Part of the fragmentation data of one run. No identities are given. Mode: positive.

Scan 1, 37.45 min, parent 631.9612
peakList = {550.2170: 424, 549.7870: 514, 546.2231: 164, 540.8290: 188, 508.2500: 215, 507.8930: 999, 506.7500: 167, 499.1740: 176, 493.5961: 324, 483.8961: 165, 481.8740: 417, 467.0300: 297, 466.0471: 403, 452.9140: 158, 438.7170: 407, 425.4751: 188, 423.8040: 759, 414.8270: 159, 400.2230: 163, 399.7260: 213, 396.0150: 181, 383.4010: 174, 381.9040: 308, 371.8670: 169, 354.8150: 179, 354.1571: 316, 199.9611: 220, 122.9820: 334}

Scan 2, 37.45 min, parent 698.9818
peakList = {635.1680: 333, 634.7740: 113, 556.8500: 126, 547.0090: 155, 533.0650: 110, 514.8130: 156, 370.0830: 258, 369.2280: 279, 358.7730: 115, 355.0810: 106, 313.2660: 133, 300.0880: 708, 299.0830: 603, 296.1411: 248, 295.0430: 831, 280.9761: 110, 240.0980: 497, 239.0020: 999, 226.9081: 111, 226.0480: 382, 225.1151: 927, 223.0131: 94, 222.1100: 305, 221.0171: 631, 168.0960: 135, 166.9021: 380, 149.0331: 486, 73.0720: 204}

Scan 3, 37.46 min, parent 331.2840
peakList = {313.1870: 161, 296.1960: 42, 271.0641: 142, 270.7000: 64, 257.0771: 94, 241.0021: 68, 226.1761: 45, 224.1491: 62, 211.2280: 45, 162.9990: 49, 149.0430: 61, 121.0680: 75, 117.0920: 51, 111.1140: 52, 109.0910: 110, 108.0640: 112, 107.1031: 58, 99.0281: 999, 94.9990: 97, 92.0551: 69, 91.0641: 115, 84.9320: 73, 82.9240: 72, 80.9880: 92, 72.9471: 54, 71.0140: 104, 56.9710: 220, 54.9680: 103}

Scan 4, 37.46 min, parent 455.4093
peakList = {447.3970: 70, 440.1930: 78, 437.4890: 66, 399.3540: 66, 386.1081: 115, 385.7560: 209, 377.1871: 82, 371.9361: 133, 355.2280: 138, 354.7450: 69, 342.9240: 86, 315.2021: 163, 231.1300: 999, 213.9170: 71, 212.9630: 107, 202.0980: 101, 184.0901: 126, 167.0320: 237, 149.0170: 250, 129.1281: 68, 125.0551: 122, 123.0170: 122, 99.9691: 66, 96.9571: 68, 95.0810: 128, 82.9920: 146, 80.9031: 74, 71.0660: 165}

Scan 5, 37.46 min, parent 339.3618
peakList = {322.2850: 607, 321.2180: 167, 304.2730: 510, 283.2480: 388, 149.0801: 225, 136.0861: 178, 135.1040: 176, 124.9560: 218, 123.1030: 154, 122.0501: 153, 121.0810: 378, 114.0811: 230, 112.1050: 221, 111.1120: 441, 98.0950: 293, 97.0971: 999, 95.1340: 402, 86.0790: 174, 85.0710: 270, 84.0920: 180, 83.0080: 952, 81.0780: 425, 71.0950: 404, 69.9590: 155, 68.9660: 729, 66.9430: 225, 57.0031: 672, 55.0011: 428}

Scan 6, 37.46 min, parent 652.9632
peakList = {637.2480: 93, 635.7500: 189, 586.0110: 215, 558.9690: 58, 554.0060: 999, 543.7450: 119, 529.8541: 50, 527.1660: 117, 526.7900: 278, 524.9081: 52, 511.9991: 761, 510.7761: 58, 500.9081: 66, 485.8170: 56, 484.7720: 151, 484.0511: 53, 469.8590: 587, 469.0500: 52, 468.7210: 65, 442.3840: 68, 441.7561: 107, 427.7550: 579, 427.0441: 78, 400.8930: 89, 399.8410: 86, 386.0201: 84, 384.8020: 69, 357.9730: 72}

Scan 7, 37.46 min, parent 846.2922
peakList = {663.5830: 123, 663.1920: 65, 628.5820: 63, 602.5771: 53, 537.6270: 46, 527.9031: 49, 512.2580: 58, 459.2780: 46, 458.3170: 54, 427.0100: 46, 369.1351: 200, 358.8501: 159, 355.0621: 85, 313.1011: 80, 299.0130: 513, 295.1620: 388, 286.3390: 202, 281.1390: 86, 239.0230: 999, 226.8891: 83, 225.0410: 501, 220.9700: 639, 183.9320: 296, 169.0780: 53, 167.0900: 275, 149.1050: 320, 122.9910: 71, 72.9131: 146}

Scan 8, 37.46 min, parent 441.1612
peakList = {423.2590: 40, 398.6940: 52, 385.0630: 39, 381.2171: 81, 371.2070: 28, 370.6501: 96, 356.8340: 194, 352.1220: 326, 341.2040: 23, 315.3710: 30, 315.0630: 28, 265.1131: 48, 199.1480: 28, 181.2350: 34, 159.0580: 83, 142.9200: 27, 109.0840: 22, 98.9960: 999, 97.0700: 25, 95.0860: 21, 83.0340: 32, 80.9960: 23, 69.0970: 46, 56.9780: 31}

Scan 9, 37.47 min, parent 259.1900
peakList = {231.0290: 217, 217.0661: 724, 213.1491: 271, 199.1170: 220, 189.0951: 219, 181.1721: 176, 177.1401: 160, 175.1260: 239, 171.0750: 147, 160.9780: 343, 149.0810: 238, 142.9680: 226, 135.1170: 181, 129.0070: 633, 123.0030: 999, 120.9440: 285, 119.1460: 167, 110.9890: 488, 109.0740: 193, 107.0790: 169, 101.0430: 436, 99.0690: 305, 95.0390: 174, 81.0720: 219, 68.9960: 200, 67.0130: 193, 56.9410: 302, 54.8910: 358}

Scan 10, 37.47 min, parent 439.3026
peakList = {403.2671: 39, 383.1581: 999, 379.2380: 188, 327.1190: 910, 133.0740: 33, 131.0840: 29, 124.9621: 23, 120.9970: 25, 109.0260: 37, 84.9330: 38, 83.0571: 21, 80.9420: 25, 71.0050: 42, 66.9170: 50, 56.9680: 127}

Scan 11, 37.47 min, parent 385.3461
peakList = {367.2940: 69, 357.9130: 120, 313.0850: 27, 299.0211: 282, 295.0690: 139, 285.1520: 22, 282.9830: 33, 281.0590: 41, 239.0110: 430, 228.8880: 25, 226.9880: 154, 225.0260: 999, 221.0231: 419, 202.1391: 28, 173.0620: 21, 166.9371: 172, 149.0661: 171, 133.0261: 26, 123.1100: 55, 111.0120: 31, 109.0540: 25, 102.1310: 62, 99.0650: 138, 91.0721: 170, 83.0040: 25, 72.9270: 148, 70.9980: 23, 56.9130: 24}

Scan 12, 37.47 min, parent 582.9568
peakList = {551.0100: 111, 523.8590: 43, 508.9650: 364, 467.1671: 208, 466.8190: 320, 439.9131: 39, 424.8500: 731, 423.7451: 20, 412.0560: 23, 398.7560: 58, 398.1870: 34, 396.8630: 22, 386.1911: 25, 382.7591: 999, 355.0350: 128, 245.2341: 21}

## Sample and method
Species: Homo sapiens
Instrument: Orbitrap Eclipse
Preparation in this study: NIST SRM 1950 plasma lipid extract, capillary nanoLC, nanoelectrospray, Orbitrap Eclipse; data-dependent MS/MS acquired in Orbitrap or linear ion trap.
This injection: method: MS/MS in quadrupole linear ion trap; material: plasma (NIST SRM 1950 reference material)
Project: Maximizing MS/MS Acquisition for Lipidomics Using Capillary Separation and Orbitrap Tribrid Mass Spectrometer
